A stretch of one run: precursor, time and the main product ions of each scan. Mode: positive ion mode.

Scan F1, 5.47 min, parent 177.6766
60.0802,228|62.9284,583|64.9268,375|67.0535,510|69.0696,447|70.0645,337|71.0487,215|71.0851,315|
77.0380,342|79.0535,311|81.0696,435|87.0435,348|89.0593,1000|91.0538,414|93.0689,225|95.0846,448|
105.0690,204|133.0870,225

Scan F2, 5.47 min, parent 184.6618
62.9285,692|64.9265,266|67.0537,536|69.0695,383|70.0648,312|71.0849,299|73.0283,296|77.0383,383|
79.0538,369|81.0693,405|87.0435,386|89.0593,1000|91.0539,360|93.0693,245|95.0851,349|105.0692,251|
109.0999,236|133.0853,308

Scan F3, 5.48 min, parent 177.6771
62.9288,595|64.9267,281|65.0381,233|67.0536,617|69.0695,427|70.0653,273|71.0486,232|71.0851,278|
77.0380,452|79.0536,286|81.0696,422|87.0435,249|89.0593,1000|91.0535,428|93.0690,247|95.0851,380|
109.1007,228|133.0865,289

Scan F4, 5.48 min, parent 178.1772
62.9286,536|64.9268,269|67.0535,500|69.0694,479|70.0644,282|71.0493,194|71.0853,203|73.0280,251|
77.0379,292|79.0539,349|81.0697,413|83.0855,197|87.0434,330|89.0595,1000|91.0542,287|95.0844,291|
109.1004,208|133.0868,217

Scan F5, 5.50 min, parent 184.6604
62.9287,515|64.9271,283|67.0542,512|69.0696,448|70.0653,299|71.0849,282|73.0286,237|77.0382,432|
79.0536,320|81.0695,415|83.0853,200|87.0440,302|89.0596,1000|91.0544,386|93.0690,231|95.0849,367|
109.1002,182|133.0868,266

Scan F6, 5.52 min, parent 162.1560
62.9286,537|64.9270,197|67.0535,440|69.0696,341|70.0648,310|71.0852,310|73.0275,183|77.0380,327|
79.0539,269|81.0698,300|87.0440,250|89.0595,1000|91.0532,307|93.0684,241|95.0851,358|107.0841,231|
109.1006,194|133.0845,190

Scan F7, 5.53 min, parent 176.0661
60.0807,253|62.9288,603|64.9269,289|67.0534,483|69.0697,401|70.0652,293|71.0853,320|73.0282,291|
77.0386,520|79.0538,344|81.0694,327|87.0434,275|89.0593,1000|91.0537,347|93.0690,240|95.0853,328|
105.0693,249|133.0862,302

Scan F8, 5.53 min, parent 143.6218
62.9286,559|64.9266,277|67.0538,363|69.0696,363|70.0649,228|71.0853,304|73.0274,214|77.0380,410|
79.0536,318|81.0695,369|83.0856,187|87.0437,303|89.0595,1000|91.0537,354|93.0696,250|95.0843,422|
109.1001,205|133.0864,193

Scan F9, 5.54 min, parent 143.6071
62.9223,532|64.9200,226|67.0472,457|69.0629,402|70.0578,249|71.0778,312|73.0209,224|77.0310,438|
79.0460,243|81.0615,381|83.0766,194|87.0346,266|89.0503,1000|91.0442,389|93.0596,279|95.0755,282|
109.0895,190|133.0730,209

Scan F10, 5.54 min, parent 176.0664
62.9286,606|64.9268,259|67.0539,546|69.0697,425|70.0649,261|71.0850,307|73.0280,191|77.0380,355|
79.0539,275|81.0694,368|83.0850,232|87.0440,325|89.0595,1000|91.0533,317|93.0688,192|95.0850,274|
109.1011,192|133.0873,270

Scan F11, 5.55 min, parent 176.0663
60.0806,169|62.9285,437|64.9267,211|67.0541,383|69.0695,324|70.0650,222|71.0853,274|73.0282,237|
77.0382,249|79.0535,229|81.0696,366|83.0844,156|87.0436,280|89.0593,1000|91.0543,286|93.0692,170|
95.0844,323|133.0858,164

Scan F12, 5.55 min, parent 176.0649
62.9286,545|64.9261,247|67.0536,486|69.0695,364|70.0654,343|71.0851,359|73.0280,198|77.0383,381|
79.0534,284|81.0696,340|83.0850,238|87.0433,285|89.0594,1000|91.0535,416|93.0681,231|95.0847,332|
105.0692,201|133.0854,197

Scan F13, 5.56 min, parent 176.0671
62.9285,650|64.9268,250|67.0536,528|69.0694,401|70.0651,260|71.0493,270|71.0855,477|73.0282,238|
77.0384,396|79.0540,259|81.0688,508|83.0849,247|87.0440,347|89.0593,1000|91.0536,311|93.0689,255|
95.0842,362|133.0858,265

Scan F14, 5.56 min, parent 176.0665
60.0803,224|62.9287,644|64.9267,286|67.0540,471|69.0692,369|70.0646,302|71.0850,307|77.0379,373|
79.0541,338|81.0690,374|83.0848,211|87.0435,220|89.0589,1000|91.0538,339|93.0688,237|95.0848,334|
107.0847,255|133.0853,275

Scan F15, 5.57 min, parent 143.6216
60.0802,203|62.9286,599|64.9266,277|67.0536,472|69.0692,385|70.0652,290|71.0852,400|73.0281,256|
77.0378,391|79.0540,299|81.0698,354|87.0432,227|89.0593,1000|91.0534,338|93.0695,240|95.0851,345|
105.0698,209|133.0867,260

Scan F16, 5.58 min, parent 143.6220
60.0800,218|62.9285,655|64.9264,289|67.0537,473|69.0697,501|70.0649,282|71.0851,423|73.0280,220|
77.0382,410|79.0536,331|81.0695,461|83.0853,302|87.0436,317|89.0594,1000|91.0539,377|95.0846,390|
109.1003,254|133.0844,232

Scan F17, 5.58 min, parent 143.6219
62.9286,788|64.9271,347|67.0540,524|69.0693,489|70.0646,358|71.0850,390|73.0281,323|77.0379,430|
79.0542,419|81.0695,558|83.0847,223|87.0435,314|89.0595,1000|91.0540,397|93.0694,286|95.0852,312|
105.0689,251|133.0861,281

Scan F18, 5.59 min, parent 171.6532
60.0806,237|62.9287,636|64.9267,209|67.0538,502|69.0697,492|70.0650,221|71.0487,211|71.0853,351|
77.0383,399|79.0540,257|81.0692,373|87.0436,295|89.0592,1000|91.0534,359|93.0691,259|95.0850,366|
109.1006,243|133.0849,234

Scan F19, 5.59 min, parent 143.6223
62.9286,661|64.9270,247|67.0539,528|69.0694,455|70.0643,316|71.0485,257|71.0851,397|73.0276,205|
77.0377,481|79.0544,393|81.0689,367|83.0850,275|87.0440,260|89.0593,1000|91.0540,414|93.0692,298|
95.0853,392|105.0699,231

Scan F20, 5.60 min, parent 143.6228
60.0807,214|62.9284,596|64.9270,254|67.0535,565|69.0695,403|70.0650,284|71.0491,219|71.0850,360|
73.0277,281|77.0381,465|79.0537,288|81.0687,477|87.0436,215|89.0593,1000|91.0539,371|93.0688,252|
95.0851,345|133.0866,240

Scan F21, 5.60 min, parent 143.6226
62.9286,518|64.9270,334|67.0537,470|69.0698,376|70.0648,221|71.0851,339|73.0279,292|77.0379,461|
79.0537,343|81.0695,385|87.0438,299|89.0593,1000|91.0541,419|93.0698,297|95.0852,386|105.0692,265|
109.1007,256|133.0853,222

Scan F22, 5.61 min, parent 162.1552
62.9287,548|64.9264,253|67.0537,427|69.0697,459|70.0648,308|71.0484,251|71.0853,342|73.0283,328|
77.0382,472|79.0539,286|81.0692,529|87.0435,214|89.0593,1000|91.0538,419|95.0844,275|107.0847,204|
109.0998,225|133.0865,287

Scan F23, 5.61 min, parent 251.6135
60.0801,261|62.9286,662|64.9264,273|67.0540,451|69.0694,484|70.0650,338|71.0487,245|71.0852,402|
73.0281,249|77.0384,465|79.0534,268|81.0695,471|87.0443,297|89.0596,1000|91.0537,413|93.0692,274|
95.0851,410|109.1002,265

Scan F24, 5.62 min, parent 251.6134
60.0810,234|62.9287,499|67.0541,442|69.0695,411|70.0654,261|71.0856,308|73.0282,225|77.0379,338|
79.0538,334|81.0694,358|83.0849,219|87.0434,203|89.0594,1000|91.0539,430|93.0695,243|95.0850,339|
133.0851,226|184.0722,200

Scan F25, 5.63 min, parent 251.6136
62.9287,605|64.9267,265|67.0538,492|69.0698,536|70.0653,274|71.0492,242|71.0852,347|77.0384,396|
79.0543,300|81.0690,421|83.0848,244|87.0438,278|89.0595,1000|91.0538,410|93.0694,264|95.0848,421|
105.0693,226|109.1011,295

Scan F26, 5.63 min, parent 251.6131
60.0807,215|62.9287,529|64.9271,215|67.0539,378|69.0695,417|70.0652,217|71.0852,316|77.0381,443|
79.0540,318|81.0698,410|83.0853,211|87.0439,314|89.0592,1000|91.0537,461|93.0689,273|95.0853,300|
109.1012,231|133.0862,231

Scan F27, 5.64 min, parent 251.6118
60.0802,248|62.9286,621|64.9267,260|67.0537,590|69.0691,425|70.0649,282|71.0484,246|71.0853,459|
77.0378,501|79.0542,303|81.0697,460|83.0853,333|87.0429,276|89.0594,1000|91.0537,504|93.0691,312|
95.0847,398|133.0862,290

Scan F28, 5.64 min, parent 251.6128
62.9287,599|64.9267,262|65.0383,228|67.0539,426|69.0697,464|70.0651,272|71.0483,262|71.0851,340|
77.0382,472|79.0535,335|81.0698,455|83.0855,214|87.0441,241|89.0596,1000|91.0537,324|95.0849,348|
133.0865,262|184.0726,221

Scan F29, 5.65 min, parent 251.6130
62.9285,578|67.0541,515|69.0694,329|70.0649,259|71.0491,266|71.0854,342|77.0382,462|79.0540,338|
81.0691,354|83.0848,222|87.0435,226|89.0595,1000|91.0540,454|95.0852,347|105.0692,217|109.1008,234|
123.0800,219|133.0867,294

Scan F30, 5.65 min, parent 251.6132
62.9286,559|64.9269,265|67.0540,407|69.0696,357|70.0651,281|71.0482,298|71.0853,344|77.0382,453|
79.0543,301|81.0695,448|87.0436,359|89.0595,1000|91.0539,372|93.0694,245|95.0845,325|107.0847,210|
109.1012,282|133.0859,259

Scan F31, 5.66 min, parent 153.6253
60.0803,258|62.9287,468|67.0540,412|69.0698,392|70.0647,311|71.0487,219|71.0854,365|73.0280,222|
77.0382,442|79.0543,283|81.0696,325|83.0854,228|87.0438,258|89.0595,1000|91.0540,343|93.0686,239|
95.0852,352|133.0861,230

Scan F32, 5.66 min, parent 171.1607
62.9284,552|64.9267,232|67.0538,492|69.0697,346|70.0652,344|71.0485,267|71.0853,402|77.0383,450|
79.0540,315|81.0694,428|83.0851,232|87.0435,254|89.0594,1000|91.0539,454|93.0693,232|95.0847,310|
107.0848,234|109.0998,241

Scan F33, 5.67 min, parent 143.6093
60.0801,268|62.9287,549|67.0533,740|69.0697,429|70.0652,379|71.0485,373|71.0850,417|77.0383,637|
79.0537,401|81.0694,584|83.0848,247|87.0435,304|89.0594,1000|91.0534,415|93.0694,322|95.0855,382|
109.1009,238|133.0865,297

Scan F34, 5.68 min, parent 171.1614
60.0810,301|62.9286,491|64.9271,266|67.0537,580|69.0698,473|70.0655,266|71.0493,256|71.0852,417|
73.0279,241|77.0382,500|79.0539,379|81.0694,380|83.0854,242|89.0593,1000|91.0537,400|93.0691,282|
95.0845,338|109.1005,290

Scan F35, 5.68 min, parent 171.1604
60.0807,355|62.9286,465|65.0384,264|67.0540,608|69.0695,428|70.0645,287|71.0487,275|71.0851,435|
77.0380,597|79.0537,308|81.0697,385|83.0854,221|89.0596,1000|91.0536,369|93.0692,257|95.0847,302|
107.0844,217|109.0999,300

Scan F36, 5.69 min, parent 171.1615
60.0808,336|62.9288,379|67.0541,574|69.0694,365|70.0653,283|71.0850,364|77.0381,479|79.0536,337|
81.0697,506|83.0851,253|87.0437,268|89.0593,1000|91.0537,410|93.0694,328|95.0849,319|107.0846,230|
109.1011,286|133.0864,266

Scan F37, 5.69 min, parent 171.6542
60.0802,405|62.9288,383|65.0384,243|67.0538,583|69.0695,480|70.0648,406|71.0854,547|77.0382,516|
79.0537,349|81.0695,418|87.0439,257|88.0752,221|89.0592,1000|91.0539,481|93.0700,324|95.0849,333|
109.1004,246|133.0857,260

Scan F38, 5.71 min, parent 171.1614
60.0806,225|62.9289,410|65.0381,217|67.0538,496|69.0697,322|70.0650,261|71.0490,205|71.0849,325|
73.0279,200|77.0385,473|79.0542,285|81.0697,379|87.0436,210|89.0593,1000|91.0539,861|93.0689,198|
95.0855,302|133.0858,290

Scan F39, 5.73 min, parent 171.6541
60.0806,183|62.9286,387|65.0380,167|67.0538,393|69.0695,305|70.0651,215|71.0853,476|77.0383,287|
79.0541,225|81.0693,349|83.0850,210|87.0432,198|89.0593,991|91.0537,1000|93.0693,186|95.0848,268|
109.1010,171|133.0853,221

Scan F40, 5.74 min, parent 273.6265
62.9287,278|67.0538,295|69.0696,364|70.0652,161|71.0852,673|73.0281,200|77.0383,215|79.0534,176|
81.0695,288|83.0849,193|85.1008,213|87.0434,240|89.0595,1000|91.0537,640|95.0848,264|109.1002,131|
133.0852,313|251.0471,149

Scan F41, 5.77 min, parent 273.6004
62.9228,163|67.0475,220|69.0629,226|70.0588,77|71.0785,439|73.0209,133|77.0311,140|79.0457,99|
81.0616,163|83.0771,130|85.0929,148|87.0354,164|89.0511,1000|91.0452,211|93.0607,76|95.0764,162|
109.0907,93|133.0726,286

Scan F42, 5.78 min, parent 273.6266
62.9289,97|64.9263,54|67.0539,110|69.0697,119|70.0651,58|71.0853,212|73.0281,66|77.0384,76|
79.0540,71|81.0695,108|83.0852,77|85.1009,60|87.0439,127|89.0594,1000|91.0540,95|93.0687,63|
95.0850,114|133.0853,224

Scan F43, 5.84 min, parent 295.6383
60.0804,148|62.9287,54|67.0540,63|69.0697,48|70.0653,30|71.0851,66|73.0282,29|77.0382,43|
79.0536,31|81.0694,45|83.0852,34|87.0437,63|89.0596,1000|90.0624,42|91.0541,40|95.0849,40|
109.1006,38|133.0852,126

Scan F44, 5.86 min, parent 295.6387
60.0806,165|62.9287,63|67.0540,56|69.0693,62|71.0852,84|77.0383,51|79.0535,31|81.0694,42|
83.0852,31|85.1005,29|87.0433,51|89.0596,1000|90.0634,50|91.0546,33|93.0686,30|95.0851,35|
109.1004,28|133.0857,124

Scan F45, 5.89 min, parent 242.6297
60.0808,114|62.9288,91|67.0537,78|68.9968,77|69.0699,82|70.0649,53|71.0854,132|73.0282,49|
77.0386,74|79.0538,49|81.0697,60|83.0846,48|87.0437,69|89.0595,1000|91.0539,57|95.0852,70|
111.0071,63|133.0853,121

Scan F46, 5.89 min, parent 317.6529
60.0804,129|62.9286,89|67.0537,97|68.9967,87|69.0696,160|71.0853,144|73.0282,55|77.0383,64|
79.0540,55|81.0695,88|83.0849,64|85.1006,66|87.0437,77|89.0596,1000|91.0541,59|95.0847,76|
111.0070,60|133.0853,121

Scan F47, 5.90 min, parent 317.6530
60.0806,131|62.9284,116|67.0540,133|68.9973,70|69.0696,202|71.0854,211|73.0280,78|77.0385,83|
79.0537,70|81.0692,92|83.0851,86|85.1009,78|87.0438,92|89.0594,1000|91.0538,68|93.0692,69|
95.0850,90|133.0856,112

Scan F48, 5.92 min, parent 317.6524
60.0804,161|62.9286,169|67.0539,224|69.0698,427|70.0656,93|71.0851,348|73.0278,117|77.0386,114|
79.0539,132|81.0695,225|83.0852,130|85.1007,115|87.0431,126|89.0594,1000|91.0537,122|93.0691,104|
95.0852,169|133.0858,160

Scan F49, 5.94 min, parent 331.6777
60.0801,119|62.9286,223|67.0538,265|69.0697,418|70.0655,135|71.0854,432|73.0279,121|77.0382,191|
79.0542,154|81.0691,223|83.0854,176|85.1008,191|87.0436,135|89.0593,1000|91.0542,127|95.0852,194|
109.0999,113|133.0854,238

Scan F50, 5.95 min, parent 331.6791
62.9286,230|67.0538,225|69.0694,269|70.0652,107|71.0850,337|73.0278,137|77.0381,122|79.0539,141|
81.0695,204|83.0851,148|85.1009,197|87.0434,130|89.0596,1000|91.0531,161|93.0693,122|95.0844,182|
109.1003,128|133.0855,201

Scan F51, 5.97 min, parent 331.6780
62.9288,234|67.0539,224|69.0695,246|70.0645,128|71.0851,394|73.0278,130|77.0380,160|79.0538,144|
81.0694,189|83.0850,154|85.1004,131|87.0435,128|89.0593,1000|91.0539,166|93.0694,95|95.0849,181|
109.1009,104|133.0854,199

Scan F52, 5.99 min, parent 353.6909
60.0806,105|62.9285,206|67.0537,223|69.0695,276|70.0654,96|71.0851,406|73.0281,108|77.0387,154|
79.0537,104|81.0694,219|83.0848,146|85.1009,165|87.0436,128|89.0592,1000|91.0533,134|93.0692,110|
95.0855,169|133.0861,158

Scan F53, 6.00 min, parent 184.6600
60.0806,101|62.9287,195|64.9267,103|67.0539,154|69.0696,209|70.0655,100|71.0852,438|73.0277,117|
77.0381,146|79.0541,104|81.0692,170|83.0852,93|85.1008,209|87.0434,146|89.0593,1000|91.0536,155|
95.0853,136|133.0860,151

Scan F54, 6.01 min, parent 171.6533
60.0807,98|62.9286,169|67.0540,192|69.0695,214|70.0649,99|71.0851,450|73.0279,115|73.0641,102|
77.0380,124|79.0538,90|81.0694,178|83.0855,102|85.1003,186|87.0438,101|89.0593,1000|91.0539,119|
95.0848,133|133.0856,148

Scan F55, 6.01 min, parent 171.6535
60.0446,94|60.0806,94|62.9285,174|67.0539,175|69.0699,247|70.0649,115|71.0853,473|73.0281,115|
77.0380,119|79.0534,93|81.0690,156|83.0849,135|85.1006,221|87.0433,116|89.0595,1000|91.0539,130|
95.0854,125|133.0865,130

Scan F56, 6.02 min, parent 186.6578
60.0804,110|62.9289,180|67.0538,174|69.0696,253|70.0647,116|71.0854,441|73.0284,141|77.0383,126|
79.0538,108|81.0693,182|83.0850,107|85.1008,180|87.0435,154|89.0595,1000|91.0541,139|93.0693,108|
95.0851,170|133.0863,145

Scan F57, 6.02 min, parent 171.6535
60.0447,105|60.0810,138|62.9286,189|67.0539,207|69.0697,233|70.0649,132|71.0852,610|73.0283,151|
73.0648,102|77.0381,128|81.0693,198|83.0850,139|85.1005,213|87.0439,167|89.0593,1000|91.0538,169|
95.0849,151|133.0862,143

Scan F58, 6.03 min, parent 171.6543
60.0451,106|60.0809,94|62.9285,142|67.0537,168|69.0697,208|70.0652,131|71.0851,562|73.0278,96|
77.0381,118|79.0539,117|81.0691,130|83.0856,122|85.1005,196|87.0432,125|89.0595,1000|91.0535,158|
95.0844,150|133.0855,124

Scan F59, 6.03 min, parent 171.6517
60.0440,103|62.9286,181|67.0539,172|69.0692,229|70.0651,109|71.0850,532|73.0276,135|77.0379,157|
81.0694,204|83.0850,120|85.1007,164|87.0435,159|89.0594,1000|91.0535,154|93.0692,97|95.0848,175|
109.1002,97|133.0852,154

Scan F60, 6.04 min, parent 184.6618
60.0443,109|62.9286,204|67.0540,215|69.0699,264|70.0655,117|71.0851,520|73.0282,164|77.0379,128|
79.0535,123|81.0697,171|83.0849,120|85.1008,188|87.0435,162|89.0594,1000|91.0539,135|93.0687,95|
95.0848,154|133.0850,143

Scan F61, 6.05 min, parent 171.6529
60.0451,104|62.9287,193|64.9267,105|67.0536,204|69.0696,243|70.0648,138|71.0852,583|73.0284,159|
77.0380,135|81.0702,195|83.0847,143|85.1007,201|87.0442,159|89.0595,1000|91.0537,142|95.0850,165|
109.1006,95|133.0856,196

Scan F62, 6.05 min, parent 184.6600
60.0439,118|62.9286,228|67.0536,237|69.0695,284|70.0653,126|71.0850,494|73.0280,163|73.0646,113|
77.0378,124|79.0539,135|81.0696,233|83.0848,195|85.1006,184|87.0438,162|89.0593,1000|91.0538,185|
95.0851,174|133.0858,163

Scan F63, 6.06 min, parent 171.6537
60.0806,120|62.9286,257|67.0538,242|69.0691,306|70.0651,150|71.0852,567|73.0279,201|77.0381,166|
79.0536,131|81.0696,198|83.0851,195|85.1004,188|87.0437,175|89.0595,1000|91.0539,186|93.0689,121|
95.0848,224|133.0858,244

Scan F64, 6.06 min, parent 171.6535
60.0804,126|62.9287,246|67.0536,200|69.0696,295|70.0656,155|71.0853,465|73.0279,197|77.0382,165|
79.0537,118|81.0696,240|83.0851,120|85.1006,205|87.0433,175|89.0594,1000|91.0537,142|93.0694,115|
95.0847,218|133.0858,190

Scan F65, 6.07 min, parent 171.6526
62.9287,272|64.9265,122|67.0537,289|69.0693,286|71.0490,126|71.0853,473|73.0278,231|77.0380,159|
79.0538,159|81.0695,222|83.0845,169|85.1011,176|87.0438,157|89.0593,1000|91.0536,179|93.0693,132|
95.0850,256|133.0856,194

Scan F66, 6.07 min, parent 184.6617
60.0805,154|62.9287,274|67.0537,337|69.0699,285|70.0654,162|71.0490,167|71.0853,418|73.0280,164|
77.0381,199|79.0535,183|81.0694,238|85.1008,184|87.0436,180|89.0590,1000|91.0537,178|93.0695,165|
95.0845,184|133.0861,210

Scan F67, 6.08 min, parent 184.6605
60.0450,165|60.0806,147|62.9287,304|67.0535,290|69.0695,367|71.0851,443|73.0284,220|77.0382,236|
81.0692,288|83.0854,180|85.1007,229|87.0434,212|89.0594,1000|91.0537,157|93.0694,179|95.0852,269|
109.0998,173|133.0850,192

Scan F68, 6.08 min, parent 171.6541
60.0446,217|62.9285,293|64.9268,150|67.0542,265|69.0700,264|70.0647,153|71.0489,159|71.0854,395|
73.0283,244|77.0381,203|79.0539,179|81.0694,249|83.0846,150|87.0436,167|89.0594,1000|91.0537,199|
95.0849,222|133.0854,238

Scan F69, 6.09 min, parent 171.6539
60.0443,344|60.0805,148|62.9285,298|67.0538,247|69.0698,340|71.0851,426|73.0283,220|77.0380,222|
79.0537,213|81.0695,310|83.0850,188|85.1004,214|87.0437,180|89.0594,1000|91.0538,193|93.0694,155|
95.0844,218|133.0861,226

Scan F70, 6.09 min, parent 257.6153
60.0440,618|62.9285,271|67.0538,333|69.0699,313|70.0650,167|71.0851,439|73.0278,210|77.0381,246|
79.0539,187|81.0694,321|83.0857,202|85.1007,164|87.0438,164|89.0593,1000|91.0541,204|93.0693,158|
95.0850,264|133.0859,235

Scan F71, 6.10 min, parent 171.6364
60.0383,786|62.9224,289|67.0470,282|69.0629,259|70.0583,219|71.0784,332|73.0209,202|77.0305,236|
79.0463,142|81.0612,242|83.0766,191|85.0924,159|87.0350,197|89.0508,1000|91.0450,192|95.0754,237|
109.0896,166|133.0731,224

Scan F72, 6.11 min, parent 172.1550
60.0442,1000|62.9287,240|67.0540,215|69.0694,227|70.0651,130|71.0852,357|73.0282,146|77.0384,204|
79.0537,136|81.0700,240|85.1004,154|87.0440,172|89.0595,870|91.0537,149|93.0698,142|95.0854,224|
109.1008,150|133.0856,231

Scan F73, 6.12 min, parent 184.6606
60.0444,1000|62.9286,120|67.0534,126|69.0696,137|70.0651,70|71.0854,203|73.0278,109|77.0382,218|
79.0541,76|81.0694,139|83.0848,81|85.1005,79|87.0437,88|89.0594,516|91.0538,78|93.0696,72|
95.0848,120|133.0855,123

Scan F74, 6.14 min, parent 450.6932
60.0441,1000|62.9285,114|67.0541,147|69.0696,162|71.0490,77|71.0853,218|73.0280,109|77.0382,277|
79.0536,84|81.0691,111|83.0852,83|85.1009,95|87.0437,124|89.0594,628|91.0539,114|95.0851,116|
133.0855,176|283.2626,73

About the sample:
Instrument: 6540 Q-TOF LC/MS
Preparation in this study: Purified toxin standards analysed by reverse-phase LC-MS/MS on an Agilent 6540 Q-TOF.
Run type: standard
Material: azaspiracid AZA-4
Dataset: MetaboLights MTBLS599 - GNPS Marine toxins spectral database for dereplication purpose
